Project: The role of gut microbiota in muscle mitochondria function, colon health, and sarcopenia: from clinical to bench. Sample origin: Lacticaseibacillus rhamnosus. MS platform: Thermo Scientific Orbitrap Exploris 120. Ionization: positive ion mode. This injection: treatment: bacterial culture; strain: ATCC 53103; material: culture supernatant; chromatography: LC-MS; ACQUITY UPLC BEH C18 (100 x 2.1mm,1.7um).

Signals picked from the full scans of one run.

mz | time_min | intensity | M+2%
972.7 | 0.28 | 1.3e6 | -
536.2 | 0.28 | 9.8e5 | -
1088.8 | 0.29 | 6.7e6 | -
605.4 | 0.29 | 6.4e6 | -
618.5 | 0.29 | 5.7e6 | -
592.4 | 0.29 | 4.5e6 | -
626.5 | 0.29 | 2.8e6 | -
976.7 | 0.29 | 2.8e6 | -
1104.8 | 0.29 | 2.5e6 | -
1062.8 | 0.29 | 2.4e6 | -
1078.8 | 0.29 | 1.9e6 | -
1061.8 | 0.29 | 1.8e6 | -
1107.8 | 0.29 | 1.5e6 | -
1149.8 | 0.29 | 1.4e6 | -
948.7 | 0.29 | 9.6e5 | -
635.5 | 0.30 | 5.8e6 | -
615.0 | 0.30 | 5.8e6 | -
678.5 | 0.30 | 5.0e6 | -
619.0 | 0.30 | 4.6e6 | -
1176.9 | 0.30 | 4.5e6 | -
600.4 | 0.30 | 4.2e6 | -
606.9 | 0.30 | 4.2e6 | -
1064.8 | 0.30 | 3.6e6 | -
613.4 | 0.30 | 3.2e6 | -
1020.8 | 0.30 | 3.2e6 | -
226.2 | 0.30 | 2.9e6 | -
671.0 | 0.30 | 2.6e6 | -
1150.9 | 0.30 | 2.1e6 | -
1109.8 | 0.30 | 1.6e6 | -
679.5 | 0.31 | 7.3e6 | -
703.1 | 0.31 | 5.6e6 | -
607.9 | 0.31 | 5.5e6 | -
679.9 | 0.31 | 4.9e6 | -
670.5 | 0.31 | 3.9e6 | -
699.5 | 0.31 | 3.3e6 | -
666.9 | 0.31 | 2.6e6 | -
211.1 | 0.31 | 2.0e6 | -
796.1 | 0.32 | 5.8e6 | -
931.6 | 0.32 | 5.6e6 | -
796.6 | 0.32 | 5.2e6 | -
